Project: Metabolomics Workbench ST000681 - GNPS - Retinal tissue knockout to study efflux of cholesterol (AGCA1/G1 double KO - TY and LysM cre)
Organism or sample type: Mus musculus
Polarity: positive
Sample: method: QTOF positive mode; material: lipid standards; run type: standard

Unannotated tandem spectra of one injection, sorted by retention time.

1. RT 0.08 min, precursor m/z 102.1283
(57.0695 14);
(58.0639 18);
(60.0438 999);
(60.0792 269)

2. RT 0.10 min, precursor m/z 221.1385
(140.0020 251);
(149.0217 999);
(149.0358 173);
(158.0112 601);
(176.0201 179);
(177.0429 462);
(195.0176 129);
(195.0576 250);
(195.1077 99);
(221.1378 105)

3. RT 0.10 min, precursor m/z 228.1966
(140.0027 331);
(149.0228 999);
(149.0593 105);
(158.0108 576);
(175.1512 200);
(176.0185 143);
(177.0421 340);
(179.0760 144);
(195.0185 251);
(209.0317 125)

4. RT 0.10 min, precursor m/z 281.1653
(121.0291 56);
(123.0293 44);
(149.0225 686);
(150.0259 825);
(151.0260 999);
(158.0118 51);
(195.0172 45);
(206.0876 87);
(207.0909 152);
(281.1628 121)

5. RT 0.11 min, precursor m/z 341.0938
(59.0579 76);
(149.0225 595);
(150.0266 790);
(151.0270 999);
(169.0440 61);
(206.0901 62);
(207.0903 158);
(228.2369 87);
(281.1684 188);
(341.0922 208)

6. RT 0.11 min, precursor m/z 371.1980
(59.0611 999);
(149.0223 156);
(150.0239 286);
(151.0274 406);
(281.0999 241);
(341.0830 141);
(341.1055 124);
(341.2355 106);
(366.1525 165);
(366.2559 610)

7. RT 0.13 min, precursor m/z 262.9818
(104.9943 300);
(161.0346 112);
(179.0794 119);
(184.0956 120);
(211.0538 43);
(243.1206 915);
(262.9856 999)

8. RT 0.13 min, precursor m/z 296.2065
(59.0504 47);
(87.0435 31);
(121.0274 36);
(149.0229 999);
(205.0870 116);
(231.1565 32);
(249.1706 53);
(266.1620 21);
(273.1670 317);
(279.1746 162)

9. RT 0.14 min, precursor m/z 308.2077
(101.0586 26);
(121.0301 35);
(149.0227 999);
(205.0874 114);
(249.1639 35);
(251.1878 48);
(266.1674 28);
(266.2058 29);
(273.1665 306);
(279.1677 195)

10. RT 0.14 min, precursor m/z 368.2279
(88.1135 193);
(101.0594 746);
(149.0260 400);
(273.1662 538);
(279.1573 246);
(279.1793 260);
(308.2011 207);
(309.2299 999);
(343.1689 383);
(351.2396 799)

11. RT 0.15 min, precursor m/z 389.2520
(149.0216 238);
(273.1677 452);
(279.1614 254);
(279.1804 203);
(309.2278 750);
(343.1677 223);
(351.2394 837);
(368.2255 199);
(368.2589 416);
(389.2501 999)

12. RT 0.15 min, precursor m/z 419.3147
(149.0230 101);
(205.0844 100);
(273.1647 184);
(309.2225 228);
(343.1611 143);
(343.1920 132);
(351.2418 169);
(368.2582 193);
(368.3150 134);
(389.2481 999)

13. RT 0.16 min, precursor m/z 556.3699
(309.2300 308);
(327.1995 257);
(389.2498 290);
(409.2663 210);
(426.2925 329);
(484.3192 215);
(484.3460 211);
(512.3426 999);
(512.4119 327);
(556.3724 227)

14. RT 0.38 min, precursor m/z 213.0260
(124.9372 79);
(128.0698 32);
(155.1177 31);
(156.9618 28);
(186.9949 999);
(187.0932 81);
(187.1449 22);
(196.1259 16);
(197.0930 36);
(213.0249 254)

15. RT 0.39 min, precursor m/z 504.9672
(104.9908 37);
(186.9950 645);
(258.9583 11);
(268.9989 999);
(351.0060 44);
(422.9665 131);
(433.0038 279);
(433.2310 25);
(504.9698 91)

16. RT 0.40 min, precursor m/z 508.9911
(186.9947 513);
(262.9807 509);
(268.9986 999);
(344.9836 933);
(422.9650 263);
(426.9880 103);
(433.0050 260);
(504.9677 156);
(505.3365 94);
(508.9917 361)

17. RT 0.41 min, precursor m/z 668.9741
(186.9949 416);
(268.9988 999);
(344.9863 100);
(350.9994 109);
(422.9652 106);
(433.0054 530);
(515.0103 385);
(586.9758 146);
(597.0128 167);
(668.9807 179)

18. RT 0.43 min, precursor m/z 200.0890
(56.9691 89);
(71.9539 93);
(98.9765 565);
(116.9860 192);
(134.9995 98);
(140.0000 145);
(155.1123 52);
(158.0139 153);
(173.0779 999);
(177.0417 61)

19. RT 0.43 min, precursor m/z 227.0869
(114.0907 102);
(135.0054 29);
(158.0091 20);
(167.0513 23);
(173.0779 175);
(173.1113 31);
(177.0454 23);
(200.0939 62);
(217.1041 999);
(227.0863 66)

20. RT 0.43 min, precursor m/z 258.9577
(134.9969 46);
(142.9344 33);
(155.0697 36);
(167.1143 44);
(173.0755 121);
(217.1038 999);
(227.0851 78);
(227.1247 78);
(227.1729 45);
(258.9614 86)

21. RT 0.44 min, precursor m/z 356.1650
(173.0791 138);
(176.0243 67);
(217.0826 65);
(217.1048 999);
(227.0932 99);
(227.1240 116);
(243.1198 71);
(258.9556 220);
(259.0804 63);
(259.1533 318)

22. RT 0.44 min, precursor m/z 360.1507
(127.0379 150);
(145.0512 148);
(163.0754 999);
(217.1042 526);
(258.9558 147);
(259.1242 132);
(259.1498 232);
(301.1404 344);
(343.1556 103);
(356.1801 176)

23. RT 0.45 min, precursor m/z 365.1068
(59.0631 94);
(163.0757 999);
(203.0568 103);
(217.1029 324);
(258.9565 118);
(259.1486 186);
(301.1445 674);
(343.1515 201);
(360.1502 119);
(360.2082 821)

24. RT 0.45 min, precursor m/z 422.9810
(163.0750 139);
(217.1048 99);
(259.1505 84);
(301.1424 233);
(360.2096 278);
(365.1017 150);
(365.1330 999);
(365.1928 99);
(365.2364 75);
(365.2610 99)

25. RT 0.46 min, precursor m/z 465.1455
(186.9962 198);
(217.1042 85);
(301.1422 940);
(301.1724 82);
(343.1622 88);
(360.2157 392);
(365.1031 232);
(365.1364 999);
(422.9677 150);
(423.1913 114)

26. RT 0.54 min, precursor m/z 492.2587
(297.1355 53);
(363.1736 137);
(410.1638 99);
(419.2340 73);
(425.1364 999);
(431.2227 79);
(448.2473 410);
(448.3022 115);
(475.2994 146);
(492.2656 66)

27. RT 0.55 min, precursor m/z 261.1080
(98.9788 274);
(140.0160 113);
(159.0157 240);
(160.0014 30);
(261.1119 999)

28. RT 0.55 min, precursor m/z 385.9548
(74.1009 121);
(175.1124 139);
(243.1244 191);
(249.1898 219);
(261.1097 999);
(261.1564 142);
(267.1447 143);
(267.1593 186);
(267.2061 258);
(327.0885 127)

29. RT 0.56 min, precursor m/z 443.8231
(175.0984 349);
(221.1193 294);
(249.1814 399);
(261.1091 617);
(261.1952 444);
(267.1735 180);
(351.2218 289);
(369.2614 253);
(386.2323 259);
(390.2560 999)

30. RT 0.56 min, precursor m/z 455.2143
(69.0467 999);
(261.1105 198);
(267.1262 188);
(351.2127 185);
(369.2899 158);
(385.3191 129);
(386.1528 227);
(387.1748 130);
(390.2557 723);
(455.2193 211)
